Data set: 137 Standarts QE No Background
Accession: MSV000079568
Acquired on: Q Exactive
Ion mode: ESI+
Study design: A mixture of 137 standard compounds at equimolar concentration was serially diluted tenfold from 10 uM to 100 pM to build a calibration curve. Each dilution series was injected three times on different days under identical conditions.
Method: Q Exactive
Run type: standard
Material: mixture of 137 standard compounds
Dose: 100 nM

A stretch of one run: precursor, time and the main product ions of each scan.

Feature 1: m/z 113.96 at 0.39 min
'90.948' '999'; '108.959' '86'

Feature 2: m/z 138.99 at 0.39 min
'79.950' '265'; '97.960' '102'; '115.970' '999'; '116.973' '41'; '121.029' '108'; '138.986' '705'

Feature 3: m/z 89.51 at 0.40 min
'75.497' '50'; '77.999' '258'; '87.005' '999'

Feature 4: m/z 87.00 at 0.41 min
'77.999' '999'; '85.008' '293'

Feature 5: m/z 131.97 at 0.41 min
'86.097' '190'; '89.941' '73'; '90.904' '999'; '90.948' '158'; '99.004' '315'; '108.914' '59'; '108.952' '44'; '113.964' '475'; '121.966' '204'; '122.020' '630'

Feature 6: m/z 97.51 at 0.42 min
'77.002' '289'; '79.055' '51'; '79.950' '199'; '86.007' '999'; '88.953' '68'; '90.948' '395'

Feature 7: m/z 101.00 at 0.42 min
'82.942' '71'; '83.050' '999'; '89.003' '251'; '98.008' '145'

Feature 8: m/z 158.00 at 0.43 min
'78.998' '122'; '97.008' '258'; '106.992' '815'; '111.969' '45'; '125.003' '999'; '158.003' '56'

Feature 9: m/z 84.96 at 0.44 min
'84.960' '999'; '85.029' '150'; '85.052' '42'; '85.065' '112'

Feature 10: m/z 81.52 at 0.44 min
'79.018' '859'; '79.055' '999'

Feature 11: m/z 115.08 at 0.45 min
'79.055' '59'; '90.948' '132'; '91.949' '63'; '97.029' '44'; '97.065' '999'; '97.102' '41'

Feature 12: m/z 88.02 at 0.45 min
'77.002' '124'; '79.037' '63'; '85.008' '70'; '86.007' '999'; '88.022' '155'

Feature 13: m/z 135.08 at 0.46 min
'79.055' '221'; '91.055' '92'; '93.071' '180'; '93.902' '47'; '95.050' '333'; '105.070' '48'; '107.050' '729'; '107.086' '999'; '117.070' '55'; '135.081' '616'

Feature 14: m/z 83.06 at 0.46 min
'78.000' '96'; '80.035' '571'; '83.061' '999'

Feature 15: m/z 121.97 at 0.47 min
'80.946' '749'; '98.956' '210'; '116.967' '999'

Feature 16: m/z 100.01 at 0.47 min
'75.936' '48'; '76.999' '103'; '78.999' '46'; '83.086' '114'; '86.004' '195'; '88.005' '999'; '89.002' '380'; '93.946' '41'; '97.010' '300'; '98.008' '109'

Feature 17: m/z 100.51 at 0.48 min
'75.936' '49'; '76.999' '75'; '82.012' '141'; '83.050' '241'; '83.086' '95'; '86.004' '172'; '89.002' '999'; '95.009' '50'; '98.008' '306'

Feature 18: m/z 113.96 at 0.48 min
'90.948' '999'; '91.058' '61'; '108.959' '70'; '113.964' '470'

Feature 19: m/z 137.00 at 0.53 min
'76.999' '150'; '86.004' '274'; '95.009' '51'; '97.995' '48'; '107.000' '425'; '116.006' '999'; '125.011' '62'

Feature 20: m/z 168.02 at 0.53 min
'78.014' '60'; '99.012' '157'; '108.017' '781'; '129.013' '320'; '131.007' '103'; '138.018' '999'; '150.091' '164'

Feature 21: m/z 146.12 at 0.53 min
'78.014' '92'; '79.022' '186'; '81.018' '43'; '87.045' '999'; '107.000' '158'; '115.984' '86'; '116.006' '408'; '124.991' '93'; '125.011' '43'; '134.920' '55'; '146.118' '198'

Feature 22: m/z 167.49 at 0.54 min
'78.014' '296'; '79.022' '124'; '99.012' '148'; '108.017' '838'; '114.987' '68'; '123.992' '51'; '129.013' '297'; '134.956' '145'; '138.018' '999'; '144.988' '173'; '150.091' '79'; '150.951' '171'

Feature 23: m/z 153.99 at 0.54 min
'79.022' '482'; '91.055' '84'; '119.049' '63'; '137.060' '999'; '150.951' '300'

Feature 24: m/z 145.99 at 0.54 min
'78.014' '130'; '79.022' '256'; '87.045' '999'; '107.000' '165'; '114.986' '56'; '115.984' '89'; '116.006' '438'; '123.992' '69'; '124.991' '142'; '134.920' '65'

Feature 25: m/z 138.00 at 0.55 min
'76.999' '186'; '77.997' '81'; '79.022' '50'; '86.004' '357'; '87.002' '150'; '95.009' '80'; '96.007' '43'; '99.990' '56'; '107.000' '258'; '107.998' '330'; '108.017' '484'; '108.995' '231'; '116.006' '669'; '117.003' '999'; '118.000' '47'; '125.011' '59'; '126.008' '80'

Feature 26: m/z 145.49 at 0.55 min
'78.014' '96'; '79.022' '999'; '87.045' '234'; '90.948' '56'; '105.981' '63'; '107.000' '184'; '114.987' '773'; '115.984' '78'; '116.006' '423'; '116.909' '92'; '123.992' '778'; '124.990' '103'; '134.920' '536'

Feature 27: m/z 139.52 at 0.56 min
'78.995' '129'; '79.022' '455'; '88.001' '356'; '97.006' '68'; '99.992' '58'; '100.010' '71'; '107.998' '79'; '108.997' '473'; '109.011' '164'; '109.017' '223'; '109.994' '117'; '110.008' '73'; '110.991' '132'; '117.003' '171'; '118.002' '999'; '119.000' '181'; '127.007' '64'; '131.995' '72'

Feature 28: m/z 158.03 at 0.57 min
'79.022' '999'; '80.021' '235'; '80.025' '647'; '107.000' '44'; '116.006' '112'

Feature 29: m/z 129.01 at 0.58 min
'99.012' '203'; '100.001' '47'; '101.006' '42'; '108.017' '999'

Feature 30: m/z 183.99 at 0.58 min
'79.022' '780'; '105.981' '109'; '114.987' '980'; '123.992' '891'; '134.920' '95'; '144.988' '999'; '150.951' '530'; '153.993' '57'; '166.086' '771'; '167.954' '72'; '168.962' '469'
